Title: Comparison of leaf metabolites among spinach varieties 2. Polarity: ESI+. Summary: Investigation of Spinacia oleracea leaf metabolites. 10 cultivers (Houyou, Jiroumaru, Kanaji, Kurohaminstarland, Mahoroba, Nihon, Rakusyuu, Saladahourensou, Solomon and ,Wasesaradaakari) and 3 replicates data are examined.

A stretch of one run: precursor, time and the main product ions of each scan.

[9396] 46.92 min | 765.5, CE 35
MZ=289.5|INT=14
MZ=311.0|INT=13
MZ=336.6|INT=14
MZ=425.2|INT=15
MZ=513.2|INT=12
MZ=585.5|INT=14
MZ=586.5|INT=100
MZ=679.7|INT=17
MZ=730.6|INT=32
MZ=748.6|INT=48

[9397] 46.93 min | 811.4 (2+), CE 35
MZ=666.1|INT=12
MZ=680.1|INT=54
MZ=681.0|INT=13
MZ=722.8|INT=15
MZ=736.7|INT=100
MZ=737.5|INT=26
MZ=787.8|INT=8
MZ=788.6|INT=18
MZ=1164.5|INT=16
MZ=1165.5|INT=13

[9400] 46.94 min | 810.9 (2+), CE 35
MZ=666.4|INT=10
MZ=680.1|INT=51
MZ=722.4|INT=15
MZ=736.6|INT=100
MZ=737.4|INT=15
MZ=788.1|INT=30
MZ=1065.5|INT=12
MZ=1164.6|INT=21
MZ=1165.5|INT=10
MZ=1221.6|INT=8

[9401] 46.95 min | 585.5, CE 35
MZ=355.5|INT=6
MZ=473.4|INT=6
MZ=475.5|INT=22
MZ=487.5|INT=11
MZ=493.5|INT=47
MZ=501.5|INT=8
MZ=511.4|INT=25
MZ=529.5|INT=12
MZ=549.5|INT=8
MZ=567.5|INT=100

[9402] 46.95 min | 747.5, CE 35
MZ=583.8|INT=6
MZ=585.4|INT=100
MZ=639.3|INT=9
MZ=646.6|INT=9
MZ=651.7|INT=10
MZ=669.5|INT=17
MZ=673.4|INT=12
MZ=693.6|INT=6
MZ=711.4|INT=26
MZ=729.4|INT=44

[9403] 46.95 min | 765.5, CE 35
MZ=363.4|INT=38
MZ=504.6|INT=19
MZ=567.3|INT=16
MZ=585.6|INT=27
MZ=586.4|INT=95
MZ=654.5|INT=32
MZ=656.8|INT=16
MZ=691.8|INT=26
MZ=729.9|INT=25
MZ=730.6|INT=100

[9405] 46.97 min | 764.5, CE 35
MZ=307.4|INT=4
MZ=335.3|INT=6
MZ=475.2|INT=4
MZ=493.3|INT=6
MZ=567.5|INT=15
MZ=585.5|INT=100
MZ=729.4|INT=17

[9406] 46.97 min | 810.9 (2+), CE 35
MZ=665.8|INT=10
MZ=666.4|INT=10
MZ=679.8|INT=27
MZ=680.5|INT=28
MZ=722.5|INT=10
MZ=736.6|INT=100
MZ=737.4|INT=11
MZ=788.1|INT=18
MZ=1164.5|INT=21
MZ=1165.6|INT=12

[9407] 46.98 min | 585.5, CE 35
MZ=309.3|INT=7
MZ=461.3|INT=10
MZ=475.3|INT=23
MZ=493.4|INT=52
MZ=501.4|INT=9
MZ=511.4|INT=23
MZ=515.3|INT=8
MZ=529.5|INT=11
MZ=549.4|INT=8
MZ=567.5|INT=100

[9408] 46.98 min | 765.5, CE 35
MZ=288.5|INT=75
MZ=370.5|INT=29
MZ=383.3|INT=43
MZ=431.8|INT=24
MZ=553.3|INT=28
MZ=585.7|INT=87
MZ=586.5|INT=100
MZ=593.8|INT=24
MZ=639.5|INT=45
MZ=738.2|INT=36

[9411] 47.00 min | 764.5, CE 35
MZ=335.3|INT=5
MZ=567.5|INT=19
MZ=585.5|INT=100
MZ=729.4|INT=12
MZ=747.5|INT=5

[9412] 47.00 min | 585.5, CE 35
MZ=461.4|INT=8
MZ=473.5|INT=6
MZ=475.4|INT=15
MZ=487.4|INT=9
MZ=489.4|INT=6
MZ=493.5|INT=51
MZ=501.5|INT=8
MZ=511.5|INT=26
MZ=529.5|INT=9
MZ=567.4|INT=100

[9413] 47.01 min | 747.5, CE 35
MZ=251.2|INT=6
MZ=341.6|INT=5
MZ=585.5|INT=100
MZ=627.4|INT=11
MZ=651.3|INT=7
MZ=669.3|INT=12
MZ=675.3|INT=8
MZ=693.5|INT=23
MZ=711.5|INT=37
MZ=729.4|INT=67

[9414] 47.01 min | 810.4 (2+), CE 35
MZ=666.1|INT=23
MZ=679.8|INT=45
MZ=680.4|INT=34
MZ=722.3|INT=17
MZ=723.0|INT=17
MZ=736.4|INT=100
MZ=737.0|INT=85
MZ=788.1|INT=42
MZ=1164.6|INT=21
MZ=1165.5|INT=19

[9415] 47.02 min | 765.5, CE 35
MZ=265.1|INT=17
MZ=288.1|INT=28
MZ=337.3|INT=32
MZ=407.1|INT=19
MZ=435.4|INT=19
MZ=586.3|INT=100
MZ=681.5|INT=13
MZ=729.9|INT=21
MZ=737.5|INT=19
MZ=747.2|INT=26

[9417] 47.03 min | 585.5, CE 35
MZ=335.4|INT=7
MZ=461.4|INT=10
MZ=475.4|INT=25
MZ=487.5|INT=8
MZ=493.5|INT=57
MZ=501.4|INT=8
MZ=511.5|INT=22
MZ=529.5|INT=7
MZ=549.4|INT=9
MZ=567.4|INT=100

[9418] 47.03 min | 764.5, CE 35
MZ=307.3|INT=6
MZ=335.3|INT=8
MZ=567.4|INT=14
MZ=585.5|INT=100
MZ=729.4|INT=18

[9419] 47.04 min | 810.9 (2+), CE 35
MZ=666.1|INT=13
MZ=679.8|INT=30
MZ=680.5|INT=35
MZ=722.5|INT=13
MZ=736.6|INT=100
MZ=737.4|INT=13
MZ=787.8|INT=11
MZ=788.6|INT=9
MZ=1065.6|INT=10
MZ=1164.5|INT=19

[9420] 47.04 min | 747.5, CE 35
MZ=307.2|INT=4
MZ=567.6|INT=4
MZ=585.6|INT=100
MZ=597.5|INT=5
MZ=651.4|INT=5
MZ=669.3|INT=7
MZ=675.4|INT=5
MZ=693.5|INT=23
MZ=711.4|INT=23
MZ=729.4|INT=63

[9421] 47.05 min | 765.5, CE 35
MZ=225.4|INT=58
MZ=336.2|INT=35
MZ=412.2|INT=33
MZ=475.6|INT=48
MZ=498.5|INT=67
MZ=542.1|INT=38
MZ=568.5|INT=83
MZ=586.5|INT=100
MZ=635.4|INT=35
MZ=639.3|INT=37

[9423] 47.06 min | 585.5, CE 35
MZ=307.4|INT=7
MZ=335.3|INT=7
MZ=475.5|INT=23
MZ=493.5|INT=48
MZ=501.5|INT=12
MZ=511.5|INT=20
MZ=515.5|INT=10
MZ=529.6|INT=7
MZ=549.5|INT=9
MZ=567.4|INT=100

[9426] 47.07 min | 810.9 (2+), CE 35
MZ=666.0|INT=14
MZ=680.0|INT=53
MZ=722.6|INT=12
MZ=736.6|INT=100
MZ=737.4|INT=13
MZ=787.8|INT=11
MZ=788.5|INT=11
MZ=793.2|INT=8
MZ=1164.6|INT=19
MZ=1165.6|INT=8

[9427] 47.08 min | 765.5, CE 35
MZ=253.6|INT=10
MZ=314.4|INT=15
MZ=334.7|INT=15
MZ=390.3|INT=9
MZ=405.2|INT=12
MZ=586.4|INT=100
MZ=611.3|INT=12
MZ=636.3|INT=10
MZ=712.6|INT=14
MZ=748.2|INT=16

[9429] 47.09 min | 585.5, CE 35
MZ=461.4|INT=7
MZ=475.5|INT=24
MZ=487.4|INT=7
MZ=493.5|INT=51
MZ=501.4|INT=8
MZ=511.4|INT=19
MZ=515.5|INT=9
MZ=529.5|INT=7
MZ=549.4|INT=9
MZ=567.5|INT=100

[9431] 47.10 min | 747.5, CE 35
MZ=461.4|INT=4
MZ=583.4|INT=8
MZ=585.6|INT=100
MZ=669.5|INT=6
MZ=675.2|INT=5
MZ=693.6|INT=5
MZ=711.4|INT=26
MZ=724.8|INT=4
MZ=729.3|INT=53

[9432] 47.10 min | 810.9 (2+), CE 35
MZ=679.9|INT=32
MZ=680.5|INT=23
MZ=722.4|INT=10
MZ=736.6|INT=100
MZ=737.5|INT=10
MZ=788.1|INT=15
MZ=1065.5|INT=10
MZ=1164.6|INT=18
MZ=1165.7|INT=7
MZ=1221.5|INT=8

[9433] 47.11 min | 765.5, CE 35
MZ=306.4|INT=61
MZ=336.5|INT=54
MZ=512.3|INT=36
MZ=539.3|INT=37
MZ=553.2|INT=65
MZ=586.3|INT=85
MZ=586.9|INT=100
MZ=708.9|INT=44
MZ=730.3|INT=84
MZ=748.1|INT=41

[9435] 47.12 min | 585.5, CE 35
MZ=335.3|INT=8
MZ=337.3|INT=7
MZ=461.4|INT=9
MZ=475.4|INT=25
MZ=493.5|INT=50
MZ=501.5|INT=8
MZ=511.4|INT=20
MZ=529.5|INT=8
MZ=549.4|INT=7
MZ=567.5|INT=100

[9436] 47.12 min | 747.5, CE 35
MZ=567.3|INT=5
MZ=585.6|INT=100
MZ=651.3|INT=5
MZ=669.4|INT=5
MZ=693.5|INT=12
MZ=711.5|INT=32
MZ=729.4|INT=47

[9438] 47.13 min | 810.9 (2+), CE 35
MZ=666.1|INT=12
MZ=679.9|INT=29
MZ=680.5|INT=21
MZ=722.6|INT=13
MZ=736.6|INT=100
MZ=737.4|INT=14
MZ=787.9|INT=17
MZ=788.6|INT=10
MZ=793.3|INT=8
MZ=1164.5|INT=16

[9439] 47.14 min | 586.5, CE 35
MZ=475.4|INT=18
MZ=476.5|INT=23
MZ=487.4|INT=8
MZ=488.4|INT=10
MZ=493.4|INT=44
MZ=494.4|INT=53
MZ=511.4|INT=20
MZ=512.5|INT=20
MZ=567.5|INT=81
MZ=568.5|INT=100

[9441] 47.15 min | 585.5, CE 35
MZ=337.5|INT=7
MZ=475.4|INT=24
MZ=487.4|INT=10
MZ=493.5|INT=48
MZ=501.4|INT=10
MZ=511.5|INT=24
MZ=515.5|INT=9
MZ=529.5|INT=9
MZ=549.5|INT=8
MZ=567.5|INT=100

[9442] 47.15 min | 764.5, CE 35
MZ=307.3|INT=4
MZ=567.4|INT=21
MZ=585.5|INT=100
MZ=711.4|INT=7
MZ=729.3|INT=18
MZ=746.9|INT=6

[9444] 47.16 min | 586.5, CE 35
MZ=461.5|INT=12
MZ=475.4|INT=20
MZ=476.5|INT=21
MZ=487.4|INT=12
MZ=493.4|INT=59
MZ=494.4|INT=56
MZ=511.4|INT=28
MZ=512.4|INT=27
MZ=567.4|INT=100
MZ=568.5|INT=98

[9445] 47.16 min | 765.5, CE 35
MZ=246.2|INT=33
MZ=434.5|INT=35
MZ=494.8|INT=28
MZ=529.3|INT=38
MZ=585.5|INT=100
MZ=586.4|INT=37
MZ=636.3|INT=35
MZ=678.1|INT=28
MZ=730.2|INT=52
MZ=731.5|INT=29

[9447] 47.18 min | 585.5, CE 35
MZ=395.4|INT=8
MZ=409.5|INT=9
MZ=461.5|INT=9
MZ=473.4|INT=9
MZ=475.3|INT=21
MZ=487.3|INT=9
MZ=493.4|INT=59
MZ=501.5|INT=8
MZ=511.5|INT=22
MZ=567.4|INT=100

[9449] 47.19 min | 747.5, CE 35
MZ=583.6|INT=5
MZ=585.6|INT=100
MZ=651.4|INT=6
MZ=693.5|INT=14
MZ=711.5|INT=24
MZ=729.3|INT=46

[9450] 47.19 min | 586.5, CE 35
MZ=475.4|INT=11
MZ=476.5|INT=21
MZ=488.3|INT=7
MZ=493.5|INT=29
MZ=494.6|INT=46
MZ=511.5|INT=11
MZ=512.5|INT=19
MZ=530.5|INT=11
MZ=567.5|INT=40
MZ=568.5|INT=100

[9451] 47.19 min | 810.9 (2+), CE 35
MZ=665.9|INT=10
MZ=679.8|INT=31
MZ=680.4|INT=26
MZ=722.7|INT=14
MZ=736.6|INT=100
MZ=737.5|INT=13
MZ=788.1|INT=16
MZ=1164.5|INT=17
MZ=1165.7|INT=9
MZ=1221.6|INT=9

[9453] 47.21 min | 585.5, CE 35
MZ=461.3|INT=7
MZ=475.4|INT=17
MZ=487.5|INT=9
MZ=489.5|INT=7
MZ=493.5|INT=54
MZ=511.5|INT=21
MZ=515.4|INT=7
MZ=529.5|INT=8
MZ=549.5|INT=9
MZ=567.5|INT=100

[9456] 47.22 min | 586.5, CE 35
MZ=462.4|INT=8
MZ=475.6|INT=10
MZ=476.4|INT=20
MZ=488.4|INT=8
MZ=493.5|INT=26
MZ=494.5|INT=43
MZ=511.6|INT=14
MZ=512.5|INT=18
MZ=567.4|INT=29
MZ=568.4|INT=100

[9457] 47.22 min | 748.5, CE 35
MZ=585.7|INT=23
MZ=586.5|INT=100
MZ=589.4|INT=20
MZ=607.4|INT=11
MZ=655.7|INT=7
MZ=658.7|INT=8
MZ=670.5|INT=11
MZ=694.5|INT=22
MZ=712.6|INT=25
MZ=730.3|INT=49

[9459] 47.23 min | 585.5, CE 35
MZ=335.4|INT=8
MZ=337.4|INT=8
MZ=461.3|INT=8
MZ=475.5|INT=22
MZ=487.4|INT=9
MZ=493.4|INT=53
MZ=501.3|INT=9
MZ=511.5|INT=21
MZ=529.5|INT=8
MZ=567.5|INT=100

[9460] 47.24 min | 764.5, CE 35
MZ=567.5|INT=14
MZ=585.6|INT=100
MZ=729.4|INT=16

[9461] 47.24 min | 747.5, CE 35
MZ=405.4|INT=4
MZ=567.6|INT=5
MZ=585.5|INT=100
MZ=609.5|INT=4
MZ=651.4|INT=4
MZ=675.5|INT=5
MZ=693.4|INT=17
MZ=711.5|INT=23
MZ=729.4|INT=39

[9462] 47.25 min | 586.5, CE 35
MZ=461.4|INT=8
MZ=475.6|INT=14
MZ=476.5|INT=25
MZ=493.6|INT=27
MZ=494.5|INT=40
MZ=511.4|INT=12
MZ=512.5|INT=23
MZ=530.5|INT=8
MZ=567.5|INT=28
MZ=568.5|INT=100

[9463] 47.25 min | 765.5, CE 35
MZ=308.8|INT=7
MZ=366.1|INT=10
MZ=389.3|INT=8
MZ=394.3|INT=6
MZ=440.0|INT=9
MZ=586.5|INT=100
MZ=610.5|INT=6
MZ=677.9|INT=20
MZ=746.4|INT=15
MZ=750.4|INT=6

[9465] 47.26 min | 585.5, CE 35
MZ=333.3|INT=7
MZ=447.4|INT=7
MZ=475.5|INT=21
MZ=487.5|INT=9
MZ=493.4|INT=47
MZ=501.4|INT=7
MZ=511.5|INT=24
MZ=515.5|INT=8
MZ=549.5|INT=8
MZ=567.5|INT=100

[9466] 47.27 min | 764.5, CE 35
MZ=335.4|INT=5
MZ=493.5|INT=5
MZ=567.5|INT=21
MZ=585.5|INT=100
MZ=729.4|INT=15
MZ=747.0|INT=5

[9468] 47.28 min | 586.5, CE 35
MZ=475.4|INT=23
MZ=476.4|INT=15
MZ=487.4|INT=11
MZ=493.5|INT=56
MZ=494.5|INT=38
MZ=511.5|INT=22
MZ=512.5|INT=15
MZ=549.5|INT=9
MZ=567.5|INT=100
MZ=568.5|INT=69

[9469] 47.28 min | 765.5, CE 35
MZ=447.4|INT=10
MZ=540.5|INT=18
MZ=586.4|INT=100
MZ=605.0|INT=12
MZ=655.7|INT=35
MZ=674.4|INT=15
MZ=680.3|INT=11
MZ=730.7|INT=13
MZ=737.2|INT=14
MZ=747.5|INT=29

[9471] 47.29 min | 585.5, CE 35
MZ=335.4|INT=8
MZ=433.4|INT=7
MZ=475.5|INT=28
MZ=487.5|INT=8
MZ=493.5|INT=53
MZ=501.4|INT=11
MZ=511.4|INT=26
MZ=529.3|INT=9
MZ=549.5|INT=10
MZ=567.5|INT=100

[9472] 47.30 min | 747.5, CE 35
MZ=567.5|INT=6
MZ=583.4|INT=4
MZ=585.5|INT=100
MZ=651.7|INT=4
MZ=669.5|INT=5
MZ=675.5|INT=5
MZ=693.5|INT=16
MZ=711.5|INT=24
MZ=729.3|INT=41

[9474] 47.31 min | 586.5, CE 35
MZ=475.5|INT=10
MZ=476.6|INT=19
MZ=488.5|INT=8
MZ=493.5|INT=28
MZ=494.5|INT=50
MZ=511.4|INT=11
MZ=512.5|INT=24
MZ=550.5|INT=9
MZ=567.5|INT=41
MZ=568.6|INT=100

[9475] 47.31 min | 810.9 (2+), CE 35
MZ=666.1|INT=27
MZ=679.9|INT=55
MZ=680.5|INT=44
MZ=722.6|INT=29
MZ=736.3|INT=100
MZ=737.0|INT=97
MZ=787.9|INT=21
MZ=788.6|INT=19
MZ=1164.5|INT=28
MZ=1165.6|INT=18

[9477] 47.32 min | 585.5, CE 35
MZ=335.3|INT=7
MZ=461.4|INT=7
MZ=475.5|INT=24
MZ=487.5|INT=8
MZ=489.5|INT=6
MZ=493.5|INT=47
MZ=501.5|INT=8
MZ=511.5|INT=17
MZ=529.3|INT=6
MZ=567.5|INT=100

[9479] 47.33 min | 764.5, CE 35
MZ=335.3|INT=5
MZ=567.4|INT=18
MZ=585.5|INT=100
MZ=728.9|INT=6
MZ=729.5|INT=15

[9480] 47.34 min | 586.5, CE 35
MZ=475.4|INT=15
MZ=476.4|INT=22
MZ=488.5|INT=9
MZ=493.5|INT=29
MZ=494.4|INT=55
MZ=511.4|INT=13
MZ=512.4|INT=20
MZ=529.5|INT=9
MZ=567.5|INT=50
MZ=568.5|INT=100

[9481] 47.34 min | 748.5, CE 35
MZ=351.3|INT=7
MZ=568.5|INT=7
MZ=584.8|INT=10
MZ=585.9|INT=22
MZ=586.6|INT=54
MZ=589.4|INT=57
MZ=607.4|INT=29
MZ=712.4|INT=20
MZ=725.5|INT=10
MZ=730.4|INT=100

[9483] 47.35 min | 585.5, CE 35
MZ=337.3|INT=8
MZ=461.5|INT=9
MZ=475.4|INT=17
MZ=487.4|INT=9
MZ=493.5|INT=43
MZ=501.3|INT=10
MZ=511.4|INT=22
MZ=529.5|INT=9
MZ=549.4|INT=9
MZ=567.5|INT=100
